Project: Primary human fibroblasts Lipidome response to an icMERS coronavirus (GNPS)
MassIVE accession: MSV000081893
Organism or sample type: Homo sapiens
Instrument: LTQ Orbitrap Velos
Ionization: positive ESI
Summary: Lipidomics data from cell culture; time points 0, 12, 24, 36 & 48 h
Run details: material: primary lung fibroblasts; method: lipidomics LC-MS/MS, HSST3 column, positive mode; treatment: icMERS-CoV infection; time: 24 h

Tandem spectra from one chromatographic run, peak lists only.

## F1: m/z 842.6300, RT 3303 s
184.0470   5 / 655.7012   10 / 656.7106   13 / 657.6913   100 / 701.7993   2 / 783.6085   14 / 784.6565   3 / 824.8678   4

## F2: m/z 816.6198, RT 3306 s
184.1073   8 / 629.6045   6 / 630.6194   11 / 631.6437   100 / 632.6989   3 / 675.6394   29 / 718.7150   2 / 757.7467   5 / 758.7583   16 / 798.7885   3 / 799.7336   3

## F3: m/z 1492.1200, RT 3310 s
706.7111   2 / 707.7091   3 / 732.7021   79 / 733.6946   93 / 734.6872   25 / 746.7003   27 / 747.6986   14 / 748.7903   3 / 758.6964   81 / 759.7128   100 / 760.7320   34 / 772.7472   10 / 773.7373   16 / 774.7764   4 / 784.7195   3 / 785.7063   4 / 915.8390   5 / 916.7955   5 / 941.7841   5 / 942.8295   5 / 943.8884   2 / 1432.2592   8 / 1433.2561   6

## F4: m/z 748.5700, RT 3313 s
184.0726   100 / 185.0762   23 / 186.0768   10 / 359.2569   3 / 748.5740   4

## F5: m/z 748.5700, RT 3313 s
184.1188   59 / 185.0844   14 / 186.0615   5 / 359.3147   23 / 361.3526   4 / 362.3109   2 / 387.4359   2 / 388.3589   15 / 390.3677   100 / 607.6923   2 / 624.6760   3 / 730.6648   21

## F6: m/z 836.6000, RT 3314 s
184.0539   100 / 185.0355   22 / 186.0589   8 / 262.1458   2 / 651.6548   13 / 677.5812   3 / 678.5775   3 / 749.6140   2

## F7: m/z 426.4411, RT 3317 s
72.0461   2 / 100.0524   2 / 159.1515   3 / 162.0817   3 / 163.1669   3 / 185.0263   4 / 198.1371   4 / 225.1867   3 / 251.2352   4 / 255.2794   6 / 259.1808   49 / 261.2827   3 / 268.2736   5 / 270.2533   8 / 272.3251   3 / 303.2417   2 / 313.2945   4 / 319.2586   4 / 320.3816   11 / 327.2403   3 / 328.2734   4 / 349.3671   2 / 351.2349   2 / 370.4148   12 / 371.2552   3 / 373.4562   3 / 381.3648   6 / 385.3239   3 / 398.4402   3 / 399.3678   3 / 408.4318   100 / 409.3725   95 / 410.3684   3 / 418.3797   7

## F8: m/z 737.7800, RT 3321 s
106.8952   2 / 162.9551   8 / 184.0727   100 / 185.0763   17 / 186.0770   10 / 187.0813   3 / 280.8330   2 / 368.3875   5 / 369.3905   6 / 370.3915   3 / 387.2877   4 / 388.2924   4 / 405.2465   2 / 639.4425   2

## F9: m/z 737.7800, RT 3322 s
184.1110   4 / 350.3343   4 / 351.3169   2 / 368.4272   49 / 369.4225   100 / 370.4138   56 / 596.6989   4 / 613.4935   3 / 639.5756   3 / 719.6206   5

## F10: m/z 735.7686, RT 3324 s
106.8947   2 / 184.0726   40 / 185.0768   6 / 186.0772   6 / 368.3875   100 / 369.3905   92 / 387.2890   6

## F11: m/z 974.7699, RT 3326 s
184.0726   4 / 281.2464   7 / 282.2491   5 / 309.2770   7 / 310.2806   4 / 311.2824   2 / 368.3867   8 / 383.1400   3 / 439.2025   37 / 495.2639   100 / 551.3271   53 / 607.3876   9

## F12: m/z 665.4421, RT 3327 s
106.0593   5 / 117.8905   5 / 140.9657   6 / 143.8746   4 / 164.8687   4 / 184.0728   100 / 185.0754   26 / 262.8344   5 / 275.3362   5 / 309.2775   12 / 352.3911   24 / 371.0467   7 / 372.1709   5 / 396.0024   5 / 440.2076   9 / 496.2810   6 / 497.2756   16 / 614.0084   4

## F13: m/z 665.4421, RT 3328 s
183.9894   32 / 184.9804   4 / 309.2248   13 / 342.1299   3 / 371.1388   7 / 392.4654   3 / 432.6804   3 / 459.4463   4 / 524.5921   10 / 533.6006   4 / 535.5461   7 / 539.6072   4 / 552.4862   5 / 553.3925   7 / 555.5059   3 / 562.9279   4 / 577.6175   4 / 581.5535   7 / 591.6680   6 / 605.6156   11 / 606.7825   10 / 607.6579   26 / 608.6450   53 / 609.4886   100 / 610.4219   4 / 620.3587   6 / 623.5497   3 / 629.8031   9 / 630.7471   23 / 632.5668   5 / 633.5820   5 / 637.7079   3 / 646.7372   37 / 647.6544   75 / 648.5967   26 / 656.8030   4

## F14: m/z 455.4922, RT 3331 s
140.1104   3 / 187.1605   39 / 189.1746   4 / 201.1834   10 / 213.1903   4 / 217.0184   4 / 218.2243   19 / 245.2616   7 / 269.3302   3 / 287.1465   4 / 314.2391   4 / 315.3575   4 / 325.3469   7 / 342.9438   5 / 343.6920   6 / 353.4355   4 / 369.3390   4 / 396.4041   10 / 397.4693   24 / 399.4610   28 / 400.4023   4 / 402.4424   7 / 410.4401   4 / 411.5051   4 / 413.4575   6 / 419.4223   5 / 420.4807   74 / 423.5186   11 / 427.4489   5 / 437.4861   100 / 438.5286   61 / 439.4551   3

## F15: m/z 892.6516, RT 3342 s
227.2306   5 / 255.3023   7 / 283.3222   5 / 506.5146   3 / 548.9971   6 / 549.9097   8 / 550.6862   12 / 589.8099   5 / 603.7734   8 / 607.2482   5 / 617.8534   3 / 625.6883   5 / 626.7061   21 / 637.7031   15 / 646.5186   3 / 707.7944   90 / 709.5781   12 / 710.6785   4 / 746.8231   13 / 747.6853   87 / 759.7566   8 / 760.6891   27 / 761.7239   71 / 771.6840   4 / 775.7019   6 / 791.6497   3 / 817.0750   4 / 832.8185   9 / 833.6432   10 / 834.7502   53 / 838.8911   3 / 856.8440   12 / 857.8757   4 / 860.7450   27 / 874.7856   100 / 875.8457   13

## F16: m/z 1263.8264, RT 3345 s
295.3630   12 / 387.2360   10 / 416.3142   16 / 463.4080   9 / 497.5699   7 / 502.4745   14 / 523.3813   8 / 612.7258   20 / 630.6777   10 / 632.8965   19 / 638.7454   19 / 656.5133   16 / 657.2249   11 / 683.4132   19 / 701.3870   12 / 772.3145   9 / 793.7383   9 / 795.0255   37 / 850.9187   8 / 852.7953   11 / 880.9620   12 / 910.8154   34 / 954.8923   12 / 955.8468   16 / 956.9807   16 / 971.1591   28 / 972.9664   17 / 1079.7397   12 / 1145.8722   15 / 1158.8136   19 / 1161.7849   9 / 1170.4319   10 / 1178.0824   20 / 1190.0935   17 / 1217.9941   9 / 1246.4170   100

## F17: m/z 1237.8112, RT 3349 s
310.3669   11 / 589.8859   15 / 590.7293   10 / 604.8351   16 / 605.9407   15 / 625.5020   18 / 633.1655   31 / 637.7985   21 / 649.6111   9 / 668.1556   10 / 748.8097   35 / 782.4131   16 / 784.4922   10 / 795.9066   21 / 798.6494   23 / 815.7067   30 / 825.1628   15 / 827.7979   33 / 853.7303   17 / 862.8418   9 / 883.0294   40 / 902.9884   15 / 929.9850   21 / 930.9243   100 / 968.5673   15 / 1092.2781   25 / 1119.9913   20 / 1175.5244   19 / 1185.0881   21 / 1186.4165   12 / 1200.8538   51 / 1203.2620   33 / 1204.8468   33 / 1206.2332   22 / 1208.2010   13 / 1219.9097   77

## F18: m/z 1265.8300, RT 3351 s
307.3748   4 / 309.3188   100 / 310.3042   45 / 311.3257   3 / 312.2301   4 / 335.3779   6 / 338.3793   3 / 353.3387   11 / 354.4275   5 / 398.2475   3 / 437.5331   3 / 541.1064   3 / 563.8048   3 / 574.7540   3 / 591.5286   3 / 627.7051   3 / 648.7700   3 / 683.4474   3 / 701.6456   5 / 733.8685   4 / 745.6906   3 / 784.6937   4 / 922.8160   4 / 958.8271   4 / 983.3182   3 / 993.7565   3 / 1163.8589   6 / 1180.8138   3 / 1187.1943   3 / 1192.3092   3 / 1200.9753   4 / 1208.2419   3 / 1234.0233   5 / 1241.4999   6 / 1248.0342   8 / 1249.0220   15

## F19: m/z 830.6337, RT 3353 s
146.9814   55 / 184.0727   34 / 246.0879   3 / 341.3051   3 / 625.5173   18 / 647.4991   100 / 771.4911   17

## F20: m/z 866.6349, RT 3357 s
95.0856   10 / 106.8896   5 / 107.1288   6 / 119.0847   6 / 158.1167   15 / 184.0723   100 / 189.0534   6 / 200.0927   5 / 259.7908   6 / 267.2291   5 / 279.2596   6 / 473.0676   5 / 478.3246   6 / 479.3315   12 / 505.3466   8 / 547.0349   5 / 681.5804   18 / 694.7111   5 / 835.2371   6

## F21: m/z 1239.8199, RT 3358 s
283.2499   18 / 309.1702   40 / 310.3045   17 / 447.4105   28 / 463.5301   26 / 467.8290   18 / 566.6838   19 / 615.3739   39 / 633.3633   56 / 634.3151   28 / 635.7728   23 / 640.7413   37 / 668.6096   28 / 682.2831   28 / 719.6804   23 / 724.7927   23 / 766.4117   24 / 772.7272   38 / 806.1481   29 / 899.2003   33 / 934.7242   30 / 949.0314   38 / 971.7571   29 / 994.8868   36 / 1003.4250   24 / 1005.5032   21 / 1011.0823   17 / 1035.7137   25 / 1039.7323   51 / 1080.2659   38 / 1092.1903   21 / 1158.0646   44 / 1165.8195   38 / 1180.1715   64 / 1208.1133   28 / 1223.1954   100

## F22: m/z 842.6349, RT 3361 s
184.1444   2 / 227.2544   6 / 575.4858   2 / 576.7252   5 / 655.7643   5 / 656.7319   7 / 657.7082   100 / 701.7200   87 / 783.0309   3 / 783.7175   15 / 784.8489   30 / 810.6658   3 / 824.9406   3

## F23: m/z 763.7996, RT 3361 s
184.0729   100 / 185.0762   20 / 186.0780   6 / 382.4036   50 / 387.2899   3

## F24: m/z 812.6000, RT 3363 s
184.0250   100 / 184.9998   29 / 186.0292   9 / 207.9267   5 / 605.6613   7 / 627.6264   12 / 714.7660   5 / 725.5784   6 / 753.5786   21

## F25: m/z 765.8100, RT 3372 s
184.0651   100 / 383.4605   9 / 384.4725   5 / 480.4418   6 / 526.4717   14 / 586.7197   7 / 588.8077   2 / 604.7900   2 / 624.6388   13 / 625.7090   16

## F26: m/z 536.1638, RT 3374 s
147.0652   3 / 149.0445   57 / 167.0551   16 / 221.0837   11 / 223.0630   10 / 225.0424   5 / 239.0942   7 / 281.0506   62 / 299.0611   100 / 326.9648   6 / 341.0171   10 / 344.9756   25 / 355.0688   3 / 359.0279   16 / 415.0357   43

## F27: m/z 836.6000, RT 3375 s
184.0366   100 / 185.0334   27 / 186.0520   9 / 227.2134   12 / 283.3123   4 / 311.3124   27 / 649.6554   2 / 651.6469   17 / 678.6486   3 / 738.6637   2 / 776.7015   2 / 777.7001   6 / 818.8651   2

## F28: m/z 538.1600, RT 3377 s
147.0647   3 / 149.0444   67 / 150.0432   7 / 151.0410   15 / 167.0550   19 / 169.0513   6 / 221.0835   13 / 222.0842   3 / 223.0642   10 / 224.0633   3 / 225.0587   7 / 239.0941   7 / 241.0908   4 / 281.0504   51 / 282.0508   26 / 282.2766   3 / 283.0475   55 / 299.0609   83 / 300.0612   40 / 301.0581   100 / 328.9631   3 / 341.0187   4 / 342.0167   3 / 343.0145   11 / 344.9753   7 / 345.9756   4 / 346.9731   15 / 357.0670   2 / 359.0284   9 / 360.0276   5 / 361.0252   21 / 415.0352   12 / 416.0356   16 / 417.0336   97 / 505.1043   28 / 520.5039   8

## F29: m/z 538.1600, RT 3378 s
281.0465   7 / 282.0684   5 / 283.0798   9 / 504.4208   2 / 505.2058   34 / 520.0366   4 / 521.1714   100

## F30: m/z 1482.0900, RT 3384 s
716.7289   4 / 734.6855   78 / 735.7095   83 / 736.7091   25 / 746.7072   68 / 747.7031   100 / 748.7417   40 / 749.6891   15 / 750.7629   4 / 760.7352   12 / 761.6833   16 / 762.6970   5 / 766.7139   5 / 917.8213   3 / 918.7999   9 / 919.9393   2 / 929.9399   4 / 930.8480   8 / 1422.3722   10 / 1423.3533   5

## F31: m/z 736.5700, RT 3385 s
124.9996   2 / 184.0729   100 / 185.0765   25 / 186.0771   11

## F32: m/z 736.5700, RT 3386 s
184.0072   100 / 184.9914   27 / 186.0839   11 / 378.3718   3

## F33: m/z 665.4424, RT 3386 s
184.1016   20 / 273.2838   2 / 283.2730   6 / 310.3764   13 / 311.2826   2 / 353.4149   2 / 371.2514   3 / 378.2128   2 / 450.7130   3 / 491.5434   2 / 535.5396   5 / 536.6498   4 / 548.8262   3 / 551.6025   2 / 552.5474   5 / 553.5601   8 / 555.4764   4 / 563.7296   3 / 581.5416   2 / 591.7606   5 / 595.6636   3 / 605.8785   5 / 606.7305   3 / 608.3403   34 / 609.5054   100 / 620.8395   2 / 624.6982   3 / 629.8010   8 / 630.7576   15 / 631.5503   3 / 633.6331   4 / 646.7720   23 / 647.7307   53 / 648.7058   20

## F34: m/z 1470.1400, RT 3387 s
734.7657   87 / 735.7147   100 / 736.6681   27 / 748.7429   12 / 749.7253   17 / 750.7328   4 / 917.7365   5 / 918.8202   7 / 919.8076   2 / 1410.4689   5 / 1411.3472   3

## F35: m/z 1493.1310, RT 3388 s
734.6891   99 / 735.6945   14 / 736.7010   3 / 748.7366   15 / 749.8420   2 / 758.7687   7 / 759.7795   11 / 760.7217   100 / 761.7009   8 / 773.7672   2 / 774.7455   14 / 917.7407   6 / 943.7806   6 / 1435.3071   6

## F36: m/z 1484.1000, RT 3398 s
498.5321   2 / 589.6920   4 / 601.6819   2 / 716.7114   4 / 718.7844   10 / 721.7585   2 / 730.7949   3 / 734.7777   11 / 735.7598   17 / 736.7197   24 / 737.7935   8 / 746.6077   3 / 747.7511   8 / 748.7783   7 / 749.8217   9 / 750.7435   5 / 760.7023   100 / 761.8656   3 / 763.8771   4 / 764.9936   2 / 765.8433   2 / 766.7771   7 / 768.7806   4 / 780.8910   3 / 792.8485   2 / 873.6631   2 / 931.8976   5 / 1424.4344   5

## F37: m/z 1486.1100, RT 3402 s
542.8105   7 / 577.7644   5 / 709.8379   4 / 716.8804   5 / 717.7134   8 / 718.7415   77 / 719.7291   7 / 724.8267   13 / 726.7856   7 / 732.8239   13 / 734.7847   9 / 735.8207   5 / 736.8018   5 / 750.8075   6 / 751.7884   3 / 756.8816   13 / 760.6137   73 / 761.6482   83 / 762.7007   80 / 767.8139   6 / 768.8306   100 / 782.7159   22 / 784.6991   3 / 792.6859   4 / 793.8722   4 / 885.7045   3 / 888.0315   4 / 892.6644   3 / 893.6194   4 / 901.8479   6 / 908.8916   4 / 1007.0414   4 / 1086.9021   3 / 1134.9894   5 / 1202.7728   4 / 1427.3447   4

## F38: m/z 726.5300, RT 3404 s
361.3034   19 / 362.2870   29 / 363.3114   20 / 364.2867   73 / 365.2957   100 / 366.2870   49 / 601.6110   4 / 667.6719   5 / 707.6736   19 / 708.6547   45

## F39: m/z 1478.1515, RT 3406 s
716.7272   5 / 717.8300   10 / 718.7371   100 / 732.7528   12 / 734.7173   6 / 744.7705   11 / 760.7312   74 / 761.7359   8 / 762.7399   2 / 774.7568   15 / 901.8173   4 / 943.7352   12 / 944.9080   2 / 1419.3175   6

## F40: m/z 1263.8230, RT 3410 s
291.3294   11 / 309.0461   17 / 367.0710   54 / 411.6628   37 / 504.4301   25 / 611.3765   44 / 631.7212   52 / 698.5322   12 / 762.7241   23 / 774.6908   24 / 783.9209   11 / 810.8085   100 / 815.6494   42 / 838.5587   20 / 943.2972   45 / 956.9552   36 / 970.7933   50 / 972.3235   57 / 973.0215   97 / 1058.6526   19 / 1060.9347   15 / 1164.3583   24 / 1174.4539   19 / 1206.0177   56 / 1244.2678   18 / 1245.4404   61
